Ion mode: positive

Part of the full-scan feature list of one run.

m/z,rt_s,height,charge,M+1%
502.497,50,6.9e4,-,-
519.179,50,6.2e4,-,-
541.450,50,5.9e4,-,-
507.404,50,7.5e5,-,-
527.373,50,3.2e5,-,-
530.429,50,1.6e5,-,-
509.494,50,1.1e5,-,-
528.264,50,9.6e4,-,-
548.542,50,9.3e4,-,-
527.300,50,8.6e4,-,-
523.973,50,8.0e4,-,-
529.329,50,8.0e4,-,-
531.366,50,7.7e4,-,-
514.396,50,7.5e4,-,-
541.425,51,3.2e5,-,-
513.414,51,1.7e5,-,-
507.367,51,1.7e5,-,-
549.544,51,1.1e5,-,-
504.377,51,1.0e5,-,-
548.438,51,1.0e5,-,-
509.363,51,9.7e4,-,-
525.395,51,6.7e4,-,-
543.513,51,6.3e4,-,-
540.500,51,6.2e4,-,-
555.404,53,1.7e5,-,-
567.525,54,1.3e5,-,-
577.442,55,2.4e5,-,-
575.259,56,1.1e5,-,-
574.354,57,2.4e5,-,-
556.442,57,2.3e5,-,-
555.512,57,2.0e5,-,-
561.373,57,1.3e5,-,-
596.597,57,2.9e5,-,-
577.456,57,2.0e5,-,-
559.131,57,1.2e5,-,-
558.509,57,1.0e5,-,-
566.569,58,1.0e6,1,19
554.338,58,1.5e5,-,-
565.601,58,1.2e5,-,-
573.391,58,1.2e5,-,-
